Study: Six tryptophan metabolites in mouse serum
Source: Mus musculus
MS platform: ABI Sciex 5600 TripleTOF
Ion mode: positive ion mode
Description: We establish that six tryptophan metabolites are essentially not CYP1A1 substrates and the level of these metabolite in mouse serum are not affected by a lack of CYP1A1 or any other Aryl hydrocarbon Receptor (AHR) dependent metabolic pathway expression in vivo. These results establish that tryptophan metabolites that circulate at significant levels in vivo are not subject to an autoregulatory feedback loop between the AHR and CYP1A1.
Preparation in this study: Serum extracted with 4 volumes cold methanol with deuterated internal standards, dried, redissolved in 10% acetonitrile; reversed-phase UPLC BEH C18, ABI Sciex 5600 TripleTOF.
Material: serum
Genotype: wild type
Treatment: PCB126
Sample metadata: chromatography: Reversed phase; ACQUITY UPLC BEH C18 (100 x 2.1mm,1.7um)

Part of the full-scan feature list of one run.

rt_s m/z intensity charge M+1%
988 705.454 6.2e2 - -
988 866.515 6.0e2 - -
988 476.309 5.4e2 - -
988 419.319 3.9e2 - -
988 421.234 3.8e2 - -
988 815.552 3.4e2 - -
988 267.161 3.2e2 - -
988 78.999 3.2e2 - -
991 431.263 8.1e2 - -
991 774.560 7.6e2 - -
991 447.344 7.1e2 - -
991 184.059 4.7e2 - -
991 469.293 4.6e2 - -
991 186.221 3.0e2 - -
993 283.264 1.7e3 - -
996 374.304 1.8e3 - -
996 396.262 4.1e2 - -
998 182.962 9.3e2 - -
998 425.313 5.4e2 - -
998 620.463 4.0e2 - -
1000 478.331 1.0e3 - -
1000 795.527 8.7e2 - -
1000 853.645 7.1e2 - -
1000 312.327 6.3e2 - -
1000 634.408 6.2e2 - -
1000 184.986 5.9e2 - -
1000 563.448 5.6e2 - -
1000 427.827 5.3e2 - -
1000 249.185 5.1e2 - -
1000 371.103 4.7e2 - -
1000 600.429 4.6e2 - -
1000 678.475 3.9e2 - -
1003 329.157 3.9e2 - -
1003 269.137 3.8e2 - -
1005 309.280 2.1e3 1 35
1005 197.120 1.6e3 - -
1005 439.238 1.4e3 - -
1005 450.207 9.2e2 - -
1005 570.386 5.5e2 - -
1005 658.510 5.2e2 - -
1007 291.269 1.6e3 - -
1007 598.386 1.3e3 - -
1007 608.395 1.1e3 - -
1007 794.533 1.1e3 1 39
1007 756.557 9.2e2 - -
1007 808.570 8.3e2 1 70
1007 371.316 6.9e2 - -
1007 717.556 6.8e2 - -
1007 274.275 5.9e2 - -
1007 288.671 5.9e2 - -
1007 432.277 5.4e2 - -
1007 475.290 5.3e2 - -
1007 583.406 5.1e2 - -
1007 866.573 5.1e2 - -
1007 370.354 5.0e2 - -
1007 419.315 3.4e2 - -
1010 293.285 1.9e3 1 21
1010 830.557 8.7e2 - -
1010 409.281 6.7e2 - -
1010 408.242 6.7e2 - -
1010 431.390 6.6e2 - -
1010 910.537 5.6e2 - -
1010 797.544 4.5e2 - -
1010 772.482 3.8e2 - -
1010 310.227 3.5e2 - -
1010 485.240 3.1e2 - -
1010 354.248 2.9e2 - -
1012 570.458 1.3e3 - -
1012 531.389 1.1e3 - -
1012 327.233 9.8e2 - -
1012 285.133 8.9e2 - -
1012 614.487 8.3e2 - -
1012 329.161 8.3e2 - -
1012 351.242 7.9e2 - -
1012 305.158 6.3e2 - -
1012 624.446 6.1e2 - -
1012 382.278 5.5e2 - -
1012 886.543 5.5e2 - -
1012 338.218 4.6e2 - -
1012 649.428 4.4e2 - -
1012 862.548 3.6e2 - -
1012 410.278 3.4e2 - -
1015 526.433 1.9e3 - -
1015 365.194 1.9e3 - -
1015 333.240 1.7e3 - -
1015 308.191 1.6e3 - -
1015 328.160 1.2e3 - -
1015 267.162 1.2e3 - -
1015 326.307 1.1e3 - -
1015 348.289 8.6e2 - -
1015 311.258 6.5e2 - -
1015 824.568 5.4e2 - -
1015 622.481 5.1e2 - -
1015 350.282 4.6e2 - -
1015 283.176 3.3e2 - -
1017 536.409 1.0e3 - -
1017 350.328 5.8e2 - -
1017 579.428 3.1e2 - -
1019 606.450 8.1e2 - -
1019 575.415 4.1e2 - -
1022 846.550 1.8e3 1 51
1022 680.489 1.7e3 - -
1022 643.286 1.2e3 - -
1022 628.431 5.2e2 - -
1022 348.204 5.1e2 - -
1022 571.463 4.5e2 - -
1022 702.472 4.4e2 - -
1022 313.144 3.6e2 - -
1024 622.409 1.0e3 - -
1024 319.164 9.2e2 - -
1024 421.354 8.9e2 1 45
1024 756.552 6.8e2 - -
1024 396.260 6.7e2 - -
1024 378.331 5.9e2 - -
1024 752.525 5.6e2 - -
1024 512.346 5.5e2 - -
1024 403.358 4.9e2 - -
1024 255.122 3.8e2 - -
1024 664.459 3.3e2 - -
1024 407.274 3.1e2 - -
1026 377.327 1.4e3 - -
1026 640.313 1.1e3 - -
1026 542.391 7.3e2 - -
1026 484.349 6.6e2 - -
1026 343.174 6.3e2 - -
1026 821.537 6.1e2 - -
1026 637.306 5.6e2 - -
1026 698.441 5.1e2 - -
1029 219.175 1.6e3 - -
1029 816.577 9.7e2 - -
1029 395.358 9.4e2 - -
1029 820.545 8.5e2 - -
1029 676.455 7.8e2 - -
1029 659.291 7.2e2 - -
1029 586.412 6.8e2 - -
1029 511.347 6.5e2 - -
1029 299.149 6.3e2 - -
1029 569.386 6.1e2 - -
1029 145.955 6.0e2 - -
1029 850.592 5.2e2 - -
1029 118.086 4.4e2 - -
1029 445.280 4.4e2 - -
1029 742.543 4.0e2 - -
1031 297.280 1.0e3 - -
1031 814.559 9.7e2 - -
1031 393.758 7.5e2 - -
1031 353.158 6.9e2 - -
1031 394.758 5.2e2 - -
1031 357.191 3.9e2 - -
1031 128.961 3.5e2 - -
1034 528.374 5.8e2 - -
1036 506.226 2.1e3 - -
1036 395.264 7.8e2 - -
1036 249.186 4.9e2 - -
1038 627.295 2.1e3 - -
1038 383.220 1.9e3 - -
1038 776.526 1.9e3 - -
1038 441.210 1.6e3 - -
1038 342.308 1.4e3 - -
1038 336.327 1.4e3 - -
1038 796.548 1.3e3 - -
1038 518.321 1.2e3 - -
1038 84.994 1.1e3 - -
1038 798.562 1.1e3 1 58
1038 352.321 1.1e3 - -
1038 386.351 1.1e3 - -
1038 422.256 8.2e2 - -
1038 345.283 7.8e2 - -
1038 226.182 6.0e2 - -
1038 839.569 5.8e2 - -
1038 370.355 5.3e2 - -
1038 163.148 4.7e2 - -
1038 122.964 4.1e2 - -
1038 133.930 4.0e2 - -
1041 389.252 2.0e3 - -
1041 343.264 1.8e3 - -
1041 520.340 1.7e3 - -
1041 872.563 1.7e3 - -
1041 335.129 1.3e3 - -
1041 195.101 1.2e3 - -
1041 364.257 1.0e3 - -
1041 384.339 1.0e3 - -
1041 715.551 9.8e2 - -
1041 138.976 9.5e2 - -
1041 243.886 6.8e2 - -
1041 116.071 4.7e2 - -
1043 387.235 1.4e3 - -
1043 488.483 9.8e2 - -
1043 810.532 8.7e2 - -
1043 335.126 8.5e2 - -
1043 136.112 4.3e2 - -
1043 115.964 4.2e2 - -
1043 558.421 3.8e2 - -
1043 98.000 3.6e2 - -
1045 293.179 1.7e3 - -
1045 822.561 1.4e3 - -
1045 326.155 9.5e2 - -
1045 585.410 9.4e2 - -
1045 350.178 8.2e2 - -
1045 900.520 6.9e2 - -
